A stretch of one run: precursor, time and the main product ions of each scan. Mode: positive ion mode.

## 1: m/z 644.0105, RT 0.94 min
mz,intensity
104.1069,13
164.0263,17
188.0661,11
227.0731,13
258.7738,9
262.8940,12
264.9112,14
294.8879,12
307.2150,14
383.9580,13
391.9757,10
406.2635,12
410.4220,21
434.8211,12
434.9553,13
438.9375,17
447.1526,10
468.9870,8
545.9534,14
624.0965,14
632.7249,17
644.0149,100

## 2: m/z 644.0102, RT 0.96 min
mz,intensity
173.9944,16
198.0875,14
200.8511,12
203.0539,13
232.0097,7
233.0890,11
251.0277,13
260.8756,14
268.3049,8
279.0659,7
306.8558,10
345.9255,16
384.0203,10
397.2181,12
432.9834,11
458.0467,9
506.4664,10
538.9642,11
570.7345,14
596.7496,9
600.0189,19
644.0192,100

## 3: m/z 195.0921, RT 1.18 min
mz,intensity
84.9588,67
107.0452,41
111.9853,56
115.9818,38
116.9441,48
119.0984,39
120.9581,35
125.0021,44
133.1000,47
134.9860,29
135.0408,100
148.9314,52
149.1405,36
170.9706,62
172.0144,17
184.9620,53
185.9469,52

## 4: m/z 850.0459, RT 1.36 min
mz,intensity
79.9001,13
83.0221,11
203.0484,11
221.9806,8
244.9242,8
276.9624,11
324.9311,9
372.9918,11
398.9762,8
418.8154,11
437.7467,9
527.0280,13
546.8317,9
596.7639,9
613.9438,10
624.1639,9
647.5591,11
675.9767,18
693.9935,22
698.8092,10
705.3957,11
808.0046,100

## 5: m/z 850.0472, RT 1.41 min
mz,intensity
201.9617,9
227.0777,8
236.9622,9
250.9848,8
272.9218,9
319.9063,10
323.8284,9
325.0055,11
429.0349,8
469.9502,8
501.0732,12
580.3954,8
636.0576,8
651.0593,8
655.4885,10
675.9770,9
695.9630,8
729.0587,8
760.7864,9
807.9976,100
809.0098,18
850.0572,29

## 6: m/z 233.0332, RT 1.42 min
mz,intensity
84.9591,100
85.0218,16
100.9681,22
116.9653,16
119.0121,23
120.9574,16
125.9849,29
144.0004,14
144.9665,17
144.9987,25
146.9971,19
152.9004,16
159.0348,14
162.0047,36
163.0266,25
164.9917,16
173.9535,19
181.0373,29
190.9616,15
193.0002,33
195.0014,23
215.0231,15

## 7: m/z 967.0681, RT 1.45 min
mz,intensity
80.9479,12
133.9807,11
156.0102,11
212.9127,11
228.9062,11
247.9318,11
297.9224,10
452.9555,11
466.0760,15
516.9594,14
546.9020,13
565.8914,11
678.9637,12
695.5172,11
713.5529,13
748.4447,12
864.3738,17
872.8505,12
879.8003,11
921.8743,13
922.0156,100
923.0126,19

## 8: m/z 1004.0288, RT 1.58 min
mz,intensity
86.1013,11
88.0745,9
181.0059,6
218.9624,6
249.0650,9
277.9136,6
336.8872,7
428.9868,7
505.9075,8
591.2014,7
671.9908,7
674.8472,8
715.4642,8
764.3985,8
799.9160,9
805.4060,6
810.8578,7
837.1774,9
847.3860,5
943.9896,100
944.9900,51
945.9788,5

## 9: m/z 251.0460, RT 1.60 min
mz,intensity
84.9599,56
103.0356,23
109.0624,16
117.0956,23
118.9786,15
162.9701,12
163.0269,87
181.0413,100
191.9776,15
192.9898,25
197.9055,25
218.1678,22
235.2017,14
247.0551,14

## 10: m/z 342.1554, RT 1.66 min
mz,intensity
83.0574,4
109.1007,5
110.0719,45
131.0018,5
134.0111,4
138.0776,6
144.9913,5
166.9133,5
175.0079,7
223.0496,4
225.0091,5
228.9405,5
245.0332,4
265.2549,5
279.1292,6
296.1575,4
309.8992,6
314.2079,6
326.0191,6
327.1656,6
331.2097,9
342.1583,100

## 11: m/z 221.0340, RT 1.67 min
mz,intensity
79.9573,18
84.9594,34
128.9360,22
133.0799,16
134.9285,19
136.9483,33
138.9944,17
142.9668,15
143.0018,22
149.9293,19
162.9698,20
172.9805,16
174.9882,31
175.0281,24
175.0895,18
176.0790,15
177.0052,14
177.1036,18
177.9569,18
187.0922,18
203.0723,18
221.0336,100

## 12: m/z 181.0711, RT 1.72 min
mz,intensity
78.0292,6
84.0346,6
84.9587,8
90.9477,6
97.9683,24
106.9401,7
113.9611,19
118.9415,6
125.0545,6
128.9373,6
131.9754,6
133.9512,9
139.0639,7
139.9583,8
141.9580,36
157.9712,7
159.9350,8
159.9685,38
163.9348,7
168.9708,5
177.9810,9
181.0744,100

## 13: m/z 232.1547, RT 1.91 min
mz,intensity
84.9586,58
85.0270,100
86.0972,16
95.0622,16
111.0930,18
125.9861,25
128.9501,21
135.9470,15
144.0988,15
144.9952,16
150.9670,17
163.9951,16
165.0036,12
169.0819,15
170.0643,17
173.0790,43
185.0916,16
188.0735,12
205.1183,14
206.0420,16
215.0151,15
221.8244,13

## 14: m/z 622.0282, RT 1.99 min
mz,intensity
125.9913,3
167.9353,4
204.9728,3
210.9216,4
212.9143,5
223.9306,4
227.9258,5
245.9336,5
248.9136,3
269.9322,3
274.9336,5
289.9425,3
329.9561,3
393.9797,4
413.9805,3
455.9787,6
475.9855,5
477.9865,6
540.0027,10
540.9961,3
558.0172,6
622.0266,100

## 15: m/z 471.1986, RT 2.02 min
mz,intensity
93.0432,5
110.0723,33
159.0968,12
160.0970,5
169.0720,13
195.0894,8
212.9181,4
221.9726,5
222.9933,4
245.0934,4
286.3195,4
294.9896,6
296.1479,21
297.1541,10
317.1955,6
324.1443,15
325.1426,11
334.1465,7
335.1397,6
377.1064,5
416.1199,4
471.2003,100

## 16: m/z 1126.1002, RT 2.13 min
mz,intensity
132.0787,2
144.0846,3
146.0599,14
147.0539,2
159.0851,5
170.0609,4
188.0703,80
188.1030,2
189.0766,3
205.0287,2
205.0966,100
206.0994,11
209.0490,2
210.0484,2
227.0841,3
493.1231,2
715.1074,2
789.9879,4
922.0152,29
923.0347,4
923.9976,3
943.9834,2

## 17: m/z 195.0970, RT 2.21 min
mz,intensity
99.0000,20
110.0612,27
121.0260,15
133.0856,18
135.0409,21
138.0650,36
141.0935,19
153.0491,17
157.9743,19
172.9713,12
195.0991,100

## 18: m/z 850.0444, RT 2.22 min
mz,intensity
175.0314,20
177.9758,12
185.9464,15
299.9191,13
319.9340,12
384.1734,11
451.0030,11
451.9606,12
523.3391,11
525.1874,11
547.1423,12
590.9660,13
602.6678,13
612.0197,11
627.1528,13
628.2469,14
675.9695,15
684.8903,11
718.1755,11
808.0009,100
808.0686,11
808.9993,15

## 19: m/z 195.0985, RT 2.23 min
mz,intensity
93.0659,41
113.9626,51
120.0443,31
128.1053,31
134.9681,24
135.0424,100
136.0688,14
138.0639,49
145.9901,26
149.0198,44
150.9447,40
152.1047,23
154.9413,20
169.1341,52
170.9409,17
172.9882,24
176.1021,29
177.0508,41

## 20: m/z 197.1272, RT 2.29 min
mz,intensity
84.9584,8
98.0561,9
109.1012,7
113.9608,6
136.0777,8
137.0948,6
138.0668,9
151.0595,16
154.0728,17
156.9616,7
157.9728,9
161.0980,6
169.1333,8
172.9799,9
173.0192,5
173.1141,6
181.0806,9
197.1293,100

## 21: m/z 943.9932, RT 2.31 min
mz,intensity
116.0366,9
155.0801,9
167.0639,9
191.0830,14
203.0540,9
215.9910,10
257.9867,10
298.0839,11
367.0994,8
446.7565,14
479.0927,13
509.9854,10
529.8975,10
666.9447,9
715.9843,10
716.5705,14
719.0800,10
753.8681,9
760.4259,10
792.8108,9
846.8077,11
943.9896,100

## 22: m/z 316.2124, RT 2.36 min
mz,intensity
81.0707,9
85.0656,7
102.0899,20
123.1133,19
137.0572,8
176.0826,20
181.0146,7
191.1407,7
197.9898,10
198.8507,8
211.0852,9
216.1224,56
224.1058,10
227.1347,9
242.8940,7
247.0809,10
248.1047,9
257.2419,11
259.0388,8
274.9807,7
289.1519,11
316.2129,100

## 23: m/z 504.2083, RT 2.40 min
mz,intensity
120.0497,23
152.0803,96
163.0066,28
188.0733,16
191.0780,18
215.1451,15
225.0870,15
278.0130,15
280.9796,16
310.1016,20
316.1139,16
318.1065,17
342.1749,19
346.1155,17
357.0141,15
358.9753,19
384.1690,100
385.1703,17
395.8271,15
420.1700,15
461.9935,18
468.1876,47

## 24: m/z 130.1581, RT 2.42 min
mz,intensity
80.0089,13
84.0467,13
85.0289,8
86.0975,11
96.0120,10
97.9513,11
120.0254,10
130.1612,100

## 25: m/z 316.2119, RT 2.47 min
mz,intensity
81.0664,13
83.0465,13
95.0864,21
102.0909,34
123.1129,10
143.0371,11
149.0404,9
171.0998,100
181.0624,14
184.9439,10
197.0771,12
209.1021,13
211.0294,11
223.0955,10
236.8723,12
257.0678,13
257.2479,17
263.0864,11
281.0112,9
292.9206,9
297.1628,14
316.2129,92

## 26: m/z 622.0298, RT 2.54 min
mz,intensity
228.9078,3
229.9185,4
232.9237,3
247.9324,3
248.9202,2
267.9397,3
268.9205,3
269.9420,3
288.9404,3
290.9292,3
291.9360,3
309.9577,3
329.9598,4
331.9518,8
351.9557,3
391.9839,2
393.9708,3
455.9868,3
477.9854,3
540.0079,10
558.0146,2
622.0290,100

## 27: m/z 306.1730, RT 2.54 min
mz,intensity
110.0687,32
115.1353,37
124.0874,59
155.0607,36
157.1096,50
163.0027,29
180.9815,35
181.0189,28
186.0300,41
215.0755,38
223.0846,36
223.1611,30
228.1283,36
232.1574,48
242.1914,29
244.0231,28
253.1021,40
262.9878,40
263.0263,40
282.0494,32
290.2881,32
306.1718,100

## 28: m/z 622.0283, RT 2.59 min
mz,intensity
167.9386,3
227.9253,3
228.9086,4
243.9418,5
245.9335,3
247.9332,4
250.9063,3
267.9397,7
274.9291,3
289.9406,6
309.9482,3
329.9624,4
331.9556,4
333.9480,3
349.9576,3
393.9725,3
413.9740,5
455.9898,3
478.9843,2
540.0072,10
558.0123,3
622.0289,100

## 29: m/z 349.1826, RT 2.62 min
mz,intensity
84.0413,9
102.0642,7
123.0804,7
131.0025,8
148.9817,7
152.8047,6
165.9922,9
181.0122,7
199.0320,13
208.9933,7
213.0418,6
256.0111,6
267.0110,9
267.1673,6
275.0988,10
299.0008,13
303.1859,11
312.2180,7
320.0320,6
322.0254,7
347.1632,7
349.1856,100

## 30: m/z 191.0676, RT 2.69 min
mz,intensity
84.9630,58
87.0435,88
105.0560,100
107.0838,50
107.9322,42
108.9857,88
109.0489,98
118.0654,54
118.9407,83
127.1088,54
128.9822,88
130.0467,88
139.0033,77
144.0659,63
145.9289,65
150.9787,83
157.0971,73
159.0085,56
162.0111,54

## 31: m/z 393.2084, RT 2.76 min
mz,intensity
84.0420,5
134.9647,8
145.0537,6
149.0340,6
154.0615,5
171.0809,5
176.9923,6
185.1613,5
199.0105,5
211.0457,5
222.0466,5
227.9581,6
246.0184,6
249.1242,5
292.9591,5
337.1326,6
346.1903,6
353.0583,5
359.6938,6
360.1333,5
363.0949,6
393.2111,100

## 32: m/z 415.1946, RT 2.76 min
mz,intensity
86.0947,100
110.0686,52
132.1015,53
136.0352,17
169.0731,18
179.0520,17
201.0022,16
202.9307,16
207.0773,19
219.1374,76
271.0865,17
278.8240,17
304.0099,17
304.8218,18
306.0725,17
324.1457,45
325.1721,17
336.1541,18
342.1470,19
350.1445,21
396.9299,23
406.6864,24

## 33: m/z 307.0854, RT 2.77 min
mz,intensity
82.9425,4
96.0674,5
122.0797,4
124.0845,21
143.0970,5
145.0444,4
174.0985,5
184.0067,7
186.0289,7
194.9873,5
198.0909,3
210.0505,4
235.9261,3
239.0315,4
241.1092,3
265.8336,4
274.0727,4
280.0915,3
289.0955,4
303.1882,7
304.0100,5
307.0870,100

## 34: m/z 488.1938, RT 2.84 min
mz,intensity
171.0795,11
209.1254,14
210.0779,12
210.1072,81
212.1142,20
246.1152,15
274.9617,11
281.0973,16
296.0337,15
301.0705,100
302.0530,10
303.0685,11
319.0396,12
325.1031,13
329.1817,11
380.0392,11
418.0879,15
419.1564,18
420.9301,17
430.1913,12
462.1749,10
486.2088,24

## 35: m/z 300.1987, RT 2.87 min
mz,intensity
81.0674,7
84.0806,5
102.0904,30
115.0384,3
123.1173,20
128.1077,2
145.0478,11
153.0909,2
159.0627,6
170.0799,2
173.1236,2
183.0441,2
193.1382,79
194.1177,3
194.1416,2
202.1074,17
206.1458,2
216.1286,8
217.1285,2
234.1759,3
284.1775,3
300.1983,100

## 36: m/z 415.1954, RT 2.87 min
mz,intensity
86.0961,59
107.0508,12
110.0679,15
132.1006,75
133.1087,16
140.0677,31
159.0919,15
173.1258,13
202.1068,15
217.1241,13
219.1328,100
224.1182,12
262.0924,12
294.9395,12
296.1573,16
322.0620,13
324.1493,20
338.9651,13
339.2113,17
406.1891,61
406.6898,30
407.1845,12

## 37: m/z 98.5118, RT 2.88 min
mz,intensity
87.0037,100
89.9408,20
95.0114,35
96.0074,30

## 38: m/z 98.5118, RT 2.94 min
mz,intensity
82.9960,10
87.0036,100
96.0087,77
97.0049,9

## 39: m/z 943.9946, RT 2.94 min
mz,intensity
175.0310,16
187.0579,14
188.0975,15
294.1407,17
345.0431,13
350.8605,17
457.7721,15
462.1747,14
464.8579,13
493.3716,20
580.7321,15
583.4747,21
584.8291,13
631.4261,18
658.8533,13
704.4461,16
711.7967,15
732.5347,14
744.2083,14
765.3848,20
883.4529,20
943.9808,100

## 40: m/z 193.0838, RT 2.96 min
mz,intensity
81.0320,15
108.0823,14
135.0447,43
150.0121,12
151.0050,12
153.9634,5
164.9838,15
165.0483,20
184.9914,12
193.0854,100

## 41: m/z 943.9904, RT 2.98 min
mz,intensity
144.9248,16
189.0500,16
232.0573,20
267.1148,19
274.9851,22
320.8573,18
357.9753,18
384.7640,18
544.7116,19
563.3335,16
567.7728,16
574.6919,19
634.3324,19
658.7090,16
661.7459,17
684.7615,24
690.8071,18
719.5773,17
719.9769,18
776.8071,32
778.7146,17
943.9850,100

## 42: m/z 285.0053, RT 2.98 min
mz,intensity
117.0569,52
118.0579,8
143.0733,23
144.0782,11
145.0535,6
158.0827,13
159.0709,9
197.9740,7
211.9914,7
221.9791,6
222.9764,15
223.9688,32
224.9808,11
225.9679,81
226.9787,7
236.9963,6
238.9951,7
241.0401,6
265.9851,23
266.9820,21
267.9801,100
268.9815,13

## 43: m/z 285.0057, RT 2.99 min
mz,intensity
115.0512,3
117.0569,15
130.0648,4
131.0729,4
143.0718,18
144.0762,8
145.0528,2
158.0845,7
187.0629,7
195.9737,4
196.9735,3
223.9712,18
224.9754,4
225.9681,40
226.9517,3
239.0034,8
265.9799,32
266.9831,15
267.9352,3
267.9785,100
268.9802,9
285.0090,15

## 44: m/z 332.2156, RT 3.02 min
mz,intensity
86.0946,27
87.0563,8
108.0425,13
115.0736,13
123.0808,9
140.0661,9
173.1288,100
186.0829,9
201.1225,49
202.1283,20
210.8822,13
220.1387,11
233.1715,13
241.0317,18
245.1909,16
252.0814,8
263.0016,8
271.2438,9
271.2670,8
278.0335,9
295.0266,9
298.1615,10

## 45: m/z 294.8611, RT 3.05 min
mz,intensity
81.0708,35
115.0364,22
123.1154,100
144.1003,19
145.0459,28
159.0667,17
193.1311,18
195.9229,25
197.0446,38
198.7945,18
202.1061,70
206.1497,23
216.1199,74
217.1263,20
223.0332,17
223.8248,19
230.1420,18
246.1567,21
250.1632,18
250.8457,18
293.1412,29
294.8628,45

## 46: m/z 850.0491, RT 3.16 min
mz,intensity
203.0590,15
227.9331,15
245.9344,20
248.9154,17
262.0345,15
277.0276,17
283.8918,16
323.9434,15
429.9410,17
485.1096,15
573.9869,16
610.5352,15
655.9996,20
675.9725,32
723.0070,16
724.0490,17
748.7463,17
758.6841,20
807.9127,15
808.0004,100
809.0052,32
850.0483,27

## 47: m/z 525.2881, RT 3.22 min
mz,intensity
76.0392,85
119.0854,94
129.1042,83
132.0986,100
165.9875,69
259.0183,73
264.0949,73
268.0238,71
276.9443,65
277.9250,75
281.1041,67
287.1186,85
317.9475,75
321.9237,67
354.9246,75
393.1281,88
400.6549,71
425.1595,71
428.0679,67
446.0488,79
479.6895,69
512.2982,92

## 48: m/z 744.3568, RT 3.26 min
mz,intensity
166.0285,17
172.0742,24
195.0965,17
206.0893,18
229.1505,19
311.0622,20
314.1241,19
331.1215,19
371.0303,21
457.2382,21
506.2338,23
551.2300,22
602.7490,21
608.0012,19
655.7024,20
657.8085,18
666.3202,19
688.5748,18
690.3071,18
737.3532,19
738.0090,18
744.3579,100

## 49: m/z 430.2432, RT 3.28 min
mz,intensity
102.0928,12
115.0359,7
123.1147,16
134.0619,7
156.9429,10
159.0626,14
176.0985,12
206.9488,7
216.1214,100
217.1253,18
218.1275,10
245.0749,7
250.1495,7
261.0394,8
286.0762,9
299.1393,12
315.1246,7
317.1258,7
331.2199,7
349.1238,7
377.9525,8
430.2490,80

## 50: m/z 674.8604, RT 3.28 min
mz,intensity
86.0944,12
104.1071,15
159.0887,29
170.0620,19
209.9304,16
216.1231,12
257.8603,13
263.8341,13
264.1290,12
277.1386,24
287.1633,14
366.2039,18
430.2163,14
464.7280,13
500.2389,18
509.7686,12
536.3805,15
538.8711,12
544.3114,18
545.3216,17
604.9528,12
674.8604,100

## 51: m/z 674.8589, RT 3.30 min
mz,intensity
159.0881,84
172.7865,53
183.1501,51
208.1311,58
234.1387,55
277.1266,55
294.2428,48
301.0679,48
337.9732,46
358.1382,55
384.6707,57
430.2130,52
477.2062,51
480.5230,45
547.2160,46
549.7244,53
572.2189,45
593.3268,60
597.6011,55
600.8012,45
672.4735,72
674.8600,100

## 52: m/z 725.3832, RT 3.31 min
mz,intensity
83.0186,52
159.0919,100
177.0571,40
202.1122,48
228.0020,36
256.1634,37
295.0387,39
370.0261,41
379.1446,41
396.2230,38
408.1192,42
426.1897,38
472.9774,39
480.7452,36
515.2438,45
573.5742,67
574.0117,37
599.8033,39
603.6789,39
633.8396,42
645.3622,53
685.8032,52

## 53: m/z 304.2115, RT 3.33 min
mz,intensity
83.0491,12
84.9567,14
85.0272,38
91.0547,12
117.0688,12
137.0946,15
144.0838,15
145.0462,19
150.0933,11
186.1088,11
215.1870,13
220.0290,12
235.0094,11
235.9998,15
243.1167,10
245.1155,12
247.9717,11
258.0320,12
279.0849,17
285.1095,12
302.2010,18
304.2144,100

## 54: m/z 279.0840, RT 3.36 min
mz,intensity
98.9781,5
107.0838,4
115.0344,4
136.0382,4
145.0474,4
161.0180,6
171.0105,4
177.1895,4
189.0717,4
203.0345,4
216.1182,5
218.0723,5
223.1248,4
232.1176,5
236.0129,4
237.1090,4
252.7948,5
253.9724,4
259.0897,6
260.0552,5
261.0742,37
279.0849,100

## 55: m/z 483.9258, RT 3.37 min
mz,intensity
86.0962,92
87.1004,18
130.0708,21
132.1035,100
136.0505,16
136.9736,17
159.0876,17
167.0375,17
167.1562,18
193.1029,18
202.1008,17
234.0540,16
254.1202,22
286.9940,21
291.0218,25
323.6832,18
375.2201,26
384.0702,26
394.2265,19
430.2542,21
463.2430,20
480.7450,18

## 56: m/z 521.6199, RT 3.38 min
mz,intensity
86.0965,100
109.1178,8
124.0801,8
132.1028,60
159.0873,17
165.0862,7
237.2129,10
288.1234,10
292.9266,9
308.0928,8
332.8663,11
347.0743,11
373.0178,8
373.1387,13
403.2477,8
408.2105,8
418.3925,9
419.9558,9
451.4918,8
458.7579,9
498.1105,9
498.5057,17

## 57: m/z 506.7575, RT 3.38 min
mz,intensity
84.0792,23
86.0975,46
102.0538,68
104.0533,73
129.1033,100
132.1005,23
163.0307,14
171.0771,22
186.0117,14
213.0845,17
214.0888,18
226.1188,28
238.1678,18
266.1818,18
284.0411,16
391.1909,15
420.7612,14
433.1965,16
436.9103,19
497.7804,15
502.4985,18
506.7590,17

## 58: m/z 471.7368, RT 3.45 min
mz,intensity
86.0962,100
87.0993,6
110.0716,8
130.0679,4
132.1024,58
133.1077,5
138.0655,4
159.0923,12
170.0605,6
173.1292,4
201.1213,3
208.0719,3
245.1837,13
278.1262,3
279.1231,5
296.1502,13
297.1552,3
306.1194,5
324.1451,11
349.6544,7
397.1806,4
462.7263,5

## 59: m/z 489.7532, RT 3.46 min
mz,intensity
112.9897,63
129.1043,60
184.9895,54
198.9534,69
212.1639,53
246.1105,63
273.1223,62
282.0518,68
285.1714,100
305.0019,68
305.1100,72
307.6732,65
318.9908,62
341.1437,53
358.1227,57
383.1179,54
432.9002,60
438.2497,57
466.1338,53
473.2606,63
475.1324,56
489.7540,75

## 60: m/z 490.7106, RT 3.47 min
mz,intensity
86.0936,4
110.0701,26
237.0243,4
241.0774,4
295.0789,4
296.1571,3
298.1042,4
306.1286,5
307.0707,6
324.1514,4
331.1082,4
340.1259,5
347.0727,6
355.0985,5
357.1756,4
373.1374,7
434.1648,5
434.6736,6
435.1746,4
447.0132,4
450.8847,4
490.7090,100

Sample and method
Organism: Homo sapiens
Acquired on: maXis 4G
Preparation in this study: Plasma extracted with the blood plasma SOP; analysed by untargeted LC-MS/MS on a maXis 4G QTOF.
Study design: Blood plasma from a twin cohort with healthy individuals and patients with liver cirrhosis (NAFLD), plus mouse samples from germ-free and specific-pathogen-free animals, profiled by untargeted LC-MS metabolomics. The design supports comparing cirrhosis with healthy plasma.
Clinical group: healthy
Material: blood plasma
Study: Nobel twin study blood plasma
